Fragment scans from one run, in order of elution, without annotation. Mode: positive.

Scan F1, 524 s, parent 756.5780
(425.218, 4)  (185.077, 5)  (184.074, 100)

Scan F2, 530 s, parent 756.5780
(185.077, 8)  (184.074, 100)

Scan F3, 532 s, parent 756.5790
(719.340, 2)  (185.076, 4)  (184.074, 100)

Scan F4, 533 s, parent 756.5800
(185.077, 6)  (184.074, 100)

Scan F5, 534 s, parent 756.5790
(185.077, 5)  (184.074, 100)

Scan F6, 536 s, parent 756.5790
(185.078, 4)  (184.074, 100)

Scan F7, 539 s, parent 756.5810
(185.077, 6)  (184.074, 100)

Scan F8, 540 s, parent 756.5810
(185.076, 7)  (184.074, 100)

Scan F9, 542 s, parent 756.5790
(185.078, 5)  (184.074, 100)

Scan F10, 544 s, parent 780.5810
(185.076, 6)  (184.074, 100)

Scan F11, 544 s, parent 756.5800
(185.077, 6)  (184.074, 100)

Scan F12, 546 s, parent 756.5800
(185.076, 6)  (184.074, 100)

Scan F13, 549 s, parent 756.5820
(185.077, 6)  (184.074, 100)

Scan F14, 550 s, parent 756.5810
(185.077, 5)  (184.074, 100)

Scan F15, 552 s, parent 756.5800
(185.078, 5)  (184.074, 100)

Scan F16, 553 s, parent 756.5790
(185.076, 5)  (184.074, 100)

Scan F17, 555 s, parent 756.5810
(185.078, 6)  (184.074, 100)

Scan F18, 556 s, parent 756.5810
(185.077, 5)  (184.074, 100)

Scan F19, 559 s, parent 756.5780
(185.076, 6)  (184.074, 100)

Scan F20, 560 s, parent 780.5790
(185.076, 6)  (184.074, 100)

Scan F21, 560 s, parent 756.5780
(185.076, 6)  (184.074, 100)

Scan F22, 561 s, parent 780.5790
(185.077, 6)  (184.073, 100)

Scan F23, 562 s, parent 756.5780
(185.076, 5)  (184.074, 100)

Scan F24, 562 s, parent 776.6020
(760.573, 4)  (759.570, 15)  (758.566, 31)  (185.078, 3)  (184.074, 100)

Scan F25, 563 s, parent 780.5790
(185.077, 5)  (184.074, 100)

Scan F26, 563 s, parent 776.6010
(760.571, 4)  (759.569, 16)  (758.566, 31)  (184.074, 100)

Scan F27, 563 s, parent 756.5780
(185.076, 5)  (184.074, 100)

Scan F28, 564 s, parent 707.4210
(707.480, 4)  (707.396, 100)  (707.331, 1)  (706.503, 1)

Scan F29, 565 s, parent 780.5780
(185.076, 5)  (184.073, 100)

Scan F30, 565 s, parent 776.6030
(760.569, 5)  (759.569, 17)  (758.566, 33)  (185.075, 2)  (184.074, 100)

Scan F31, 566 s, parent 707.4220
(707.483, 4)  (707.396, 100)  (707.310, 1)  (706.507, 1)

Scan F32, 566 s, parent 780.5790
(185.076, 6)  (184.074, 100)

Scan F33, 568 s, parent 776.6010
(760.573, 5)  (759.570, 19)  (758.567, 41)  (185.076, 2)  (184.074, 100)

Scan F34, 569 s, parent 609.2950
(593.460, 7)  (592.265, 43)  (591.259, 100)  (559.231, 9)  (531.247, 9)  (531.227, 10)  (401.149, 10)  (386.173, 8)  (385.176, 9)  (311.293, 10)  (283.261, 13)  (231.201, 7)  (133.087, 9)  (97.096, 11)

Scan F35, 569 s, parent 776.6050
(760.572, 5)  (759.570, 18)  (758.566, 38)  (185.076, 3)  (184.074, 100)

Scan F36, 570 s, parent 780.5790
(185.077, 6)  (184.074, 100)

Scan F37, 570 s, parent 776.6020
(760.578, 4)  (759.570, 20)  (758.569, 39)  (719.453, 2)  (185.077, 2)  (184.074, 100)

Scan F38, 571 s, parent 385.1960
(368.337, 21)  (367.347, 19)  (347.265, 21)  (347.251, 20)  (345.238, 29)  (343.141, 28)  (324.326, 100)  (247.237, 24)  (163.157, 31)  (145.103, 26)  (132.098, 29)  (129.024, 24)  (105.072, 68)  (105.064, 19)

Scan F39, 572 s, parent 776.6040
(760.572, 5)  (759.572, 19)  (758.569, 39)  (185.076, 3)  (184.075, 100)

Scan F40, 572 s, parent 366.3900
(326.967, 3)  (324.328, 4)  (286.304, 2)  (285.296, 15)  (284.294, 100)

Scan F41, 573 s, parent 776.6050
(760.576, 5)  (759.570, 20)  (758.568, 38)  (185.077, 3)  (184.074, 100)

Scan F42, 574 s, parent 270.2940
(159.159, 12)  (158.155, 100)  (71.086, 13)  (57.071, 3)

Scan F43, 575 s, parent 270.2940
(255.234, 3)  (254.251, 3)  (229.111, 2)  (228.236, 3)  (159.159, 8)  (158.155, 100)  (71.085, 13)  (62.058, 2)  (57.069, 4)

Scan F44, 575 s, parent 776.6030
(760.577, 5)  (759.572, 15)  (758.568, 36)  (719.462, 3)  (185.078, 2)  (184.074, 100)

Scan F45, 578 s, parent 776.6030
(760.574, 4)  (759.572, 16)  (758.569, 33)  (719.462, 3)  (185.077, 3)  (184.074, 100)

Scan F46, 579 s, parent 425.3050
(386.182, 21)  (385.179, 100)  (366.199, 10)  (365.195, 49)

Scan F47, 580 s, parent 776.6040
(760.572, 4)  (759.571, 16)  (758.567, 35)  (719.462, 3)  (184.074, 100)

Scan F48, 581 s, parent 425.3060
(387.175, 9)  (386.181, 22)  (385.179, 100)  (366.196, 9)  (365.193, 57)  (315.121, 8)  (301.141, 7)  (281.137, 8)

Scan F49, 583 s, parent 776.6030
(760.577, 3)  (759.573, 17)  (758.568, 29)  (719.458, 4)  (595.468, 2)  (185.076, 2)  (184.074, 100)

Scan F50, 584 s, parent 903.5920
(887.551, 44)  (886.553, 67)  (885.544, 63)  (662.307, 27)  (661.301, 42)  (627.264, 36)  (626.270, 38)  (625.264, 73)  (607.256, 22)  (606.283, 63)  (592.264, 34)  (591.259, 72)  (576.264, 27)  (575.266, 100)

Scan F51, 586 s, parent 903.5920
(887.557, 56)  (886.556, 96)  (885.549, 71)  (662.310, 23)  (661.303, 59)  (627.253, 37)  (626.267, 25)  (625.265, 79)  (606.283, 78)  (592.262, 43)  (591.260, 88)  (576.267, 44)  (575.267, 100)  (520.245, 30)

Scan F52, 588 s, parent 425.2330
(387.179, 7)  (386.180, 22)  (385.235, 8)  (385.179, 100)  (384.238, 14)  (383.237, 31)  (366.196, 10)  (365.193, 46)  (343.130, 6)  (324.324, 4)  (315.117, 3)  (301.141, 5)  (281.135, 11)  (156.139, 5)

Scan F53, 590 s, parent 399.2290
(357.146, 29)  (300.141, 24)  (299.162, 26)  (296.295, 57)  (283.261, 32)  (243.071, 50)  (199.072, 50)  (185.081, 24)  (156.138, 100)  (100.078, 23)

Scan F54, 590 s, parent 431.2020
(393.298, 13)  (368.240, 14)  (367.238, 66)  (332.113, 15)  (321.140, 13)  (244.080, 74)  (243.071, 100)  (210.094, 29)  (156.138, 35)  (149.024, 16)  (85.102, 12)

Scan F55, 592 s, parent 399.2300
(358.146, 24)  (357.144, 40)  (311.292, 52)  (299.164, 59)  (297.294, 29)  (296.296, 87)  (283.260, 64)  (243.074, 36)  (199.073, 100)  (185.082, 71)  (157.015, 27)  (156.138, 85)  (129.020, 31)  (101.096, 25)

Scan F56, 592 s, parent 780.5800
(185.077, 6)  (184.074, 100)

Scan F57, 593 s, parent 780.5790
(185.077, 6)  (184.074, 100)

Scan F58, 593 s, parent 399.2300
(358.151, 21)  (357.162, 22)  (357.145, 70)  (311.293, 52)  (299.162, 74)  (296.295, 97)  (283.262, 100)  (243.072, 34)  (199.072, 100)  (185.081, 40)  (156.138, 56)  (139.002, 20)  (129.017, 36)  (57.069, 32)

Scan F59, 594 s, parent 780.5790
(185.077, 6)  (184.074, 100)

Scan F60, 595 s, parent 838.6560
(680.616, 100)  (678.601, 7)  (662.609, 59)  (660.596, 7)  (644.597, 8)  (615.495, 14)  (614.484, 27)  (613.479, 77)  (579.284, 10)  (184.074, 3)

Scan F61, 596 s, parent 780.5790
(185.076, 5)  (184.074, 100)

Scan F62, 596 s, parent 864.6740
(782.562, 69)  (781.552, 46)  (780.545, 74)  (779.533, 100)  (778.532, 65)  (639.499, 57)

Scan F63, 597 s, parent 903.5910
(887.559, 40)  (886.553, 90)  (885.553, 67)  (662.301, 20)  (661.299, 56)  (627.272, 40)  (626.271, 30)  (625.265, 68)  (607.288, 25)  (606.283, 56)  (592.263, 36)  (591.259, 86)  (576.271, 40)  (575.263, 100)

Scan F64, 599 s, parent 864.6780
(782.574, 83)  (781.545, 61)  (780.539, 63)  (779.539, 93)  (778.534, 100)

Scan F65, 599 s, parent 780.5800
(185.077, 6)  (184.074, 100)

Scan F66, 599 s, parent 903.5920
(887.557, 53)  (886.558, 70)  (885.547, 83)  (662.300, 32)  (661.300, 63)  (627.279, 44)  (626.268, 31)  (625.267, 69)  (606.282, 74)  (592.264, 42)  (591.259, 83)  (576.270, 47)  (575.266, 100)  (520.246, 23)

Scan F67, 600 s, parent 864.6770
(782.570, 51)  (781.541, 48)  (780.550, 100)  (779.542, 98)  (778.520, 44)

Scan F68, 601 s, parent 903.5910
(887.554, 48)  (886.557, 81)  (885.552, 69)  (662.300, 31)  (661.303, 59)  (627.277, 36)  (626.271, 26)  (625.266, 70)  (607.281, 41)  (606.278, 61)  (592.264, 27)  (591.263, 86)  (576.267, 43)  (575.266, 100)

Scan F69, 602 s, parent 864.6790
(782.560, 71)  (780.544, 83)  (779.529, 100)  (778.539, 98)  (639.498, 69)

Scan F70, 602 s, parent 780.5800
(185.076, 6)  (184.074, 100)

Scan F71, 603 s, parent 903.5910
(887.557, 44)  (886.553, 80)  (885.553, 73)  (662.305, 27)  (661.304, 62)  (627.273, 34)  (626.271, 38)  (625.264, 61)  (606.283, 49)  (593.273, 24)  (592.264, 34)  (591.260, 85)  (576.265, 40)  (575.266, 100)

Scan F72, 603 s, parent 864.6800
(781.534, 42)  (780.564, 56)  (779.547, 100)  (778.537, 56)

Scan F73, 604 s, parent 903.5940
(887.555, 50)  (886.555, 80)  (885.554, 58)  (662.302, 29)  (661.302, 54)  (627.272, 37)  (626.271, 26)  (625.263, 67)  (606.283, 61)  (592.263, 42)  (591.260, 93)  (576.270, 52)  (575.266, 100)  (520.244, 29)

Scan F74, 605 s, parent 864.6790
(782.577, 27)  (781.541, 36)  (780.572, 43)  (779.544, 100)  (778.532, 49)

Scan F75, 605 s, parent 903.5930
(887.555, 37)  (886.560, 70)  (885.552, 68)  (662.297, 23)  (661.304, 64)  (626.265, 31)  (625.263, 60)  (607.281, 29)  (606.281, 47)  (592.264, 31)  (591.259, 93)  (576.267, 46)  (575.264, 100)  (520.250, 21)

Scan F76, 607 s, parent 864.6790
(782.571, 51)  (781.560, 32)  (780.546, 100)  (779.544, 67)  (639.490, 36)

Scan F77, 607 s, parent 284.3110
(240.230, 35)  (116.104, 32)  (102.092, 68)  (88.076, 100)

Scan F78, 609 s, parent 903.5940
(887.564, 31)  (886.555, 74)  (885.551, 62)  (869.558, 18)  (662.308, 26)  (661.302, 79)  (626.266, 30)  (625.266, 50)  (606.284, 40)  (593.268, 23)  (592.266, 36)  (591.259, 90)  (576.266, 42)  (575.266, 100)

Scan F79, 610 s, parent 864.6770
(782.557, 87)  (780.549, 88)  (779.537, 100)  (778.540, 70)  (639.500, 43)

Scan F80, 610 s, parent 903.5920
(887.554, 38)  (886.556, 58)  (885.547, 55)  (869.553, 21)  (662.303, 28)  (661.301, 68)  (626.266, 25)  (625.264, 53)  (606.284, 36)  (593.274, 16)  (592.265, 35)  (591.260, 89)  (576.270, 44)  (575.266, 100)

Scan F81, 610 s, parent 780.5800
(185.077, 6)  (184.074, 100)

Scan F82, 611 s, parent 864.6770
(782.561, 100)  (780.557, 89)  (779.543, 93)  (778.551, 71)  (778.520, 39)  (641.502, 46)  (639.495, 77)

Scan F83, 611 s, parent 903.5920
(887.560, 36)  (886.553, 67)  (885.548, 66)  (869.555, 17)  (662.304, 26)  (661.302, 66)  (626.265, 26)  (625.265, 57)  (607.282, 19)  (606.281, 38)  (592.260, 40)  (591.260, 98)  (576.268, 41)  (575.265, 100)

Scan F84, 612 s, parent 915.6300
(901.546, 28)  (899.536, 43)  (639.280, 100)  (607.253, 34)  (591.253, 31)  (589.243, 64)  (551.270, 84)

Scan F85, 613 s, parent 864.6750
(782.568, 86)  (779.561, 82)  (779.529, 74)  (778.537, 100)  (639.500, 66)

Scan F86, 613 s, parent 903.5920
(887.555, 35)  (886.553, 55)  (885.548, 59)  (869.550, 24)  (662.297, 32)  (661.303, 68)  (626.271, 21)  (625.265, 58)  (606.283, 31)  (593.262, 24)  (592.264, 30)  (591.259, 79)  (576.264, 33)  (575.264, 100)

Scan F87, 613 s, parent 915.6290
(901.536, 34)  (900.534, 37)  (899.529, 50)  (839.566, 29)  (640.281, 39)  (639.280, 93)  (607.253, 36)  (590.245, 34)  (589.245, 52)  (552.266, 38)  (551.263, 100)

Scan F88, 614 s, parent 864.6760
(782.571, 61)  (781.544, 51)  (780.533, 47)  (779.537, 87)  (778.530, 100)  (639.493, 59)

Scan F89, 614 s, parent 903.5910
(887.551, 32)  (886.553, 59)  (885.550, 71)  (869.541, 17)  (662.299, 34)  (661.298, 69)  (626.265, 30)  (625.263, 56)  (606.280, 34)  (593.272, 18)  (592.260, 37)  (591.259, 80)  (576.268, 46)  (575.264, 100)

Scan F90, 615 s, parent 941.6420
(804.553, 100)

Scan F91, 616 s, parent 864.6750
(782.557, 66)  (781.554, 74)  (780.568, 64)  (779.530, 100)  (778.533, 81)  (639.484, 57)

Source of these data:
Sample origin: Camellia sinensis
Material: green tea
Title: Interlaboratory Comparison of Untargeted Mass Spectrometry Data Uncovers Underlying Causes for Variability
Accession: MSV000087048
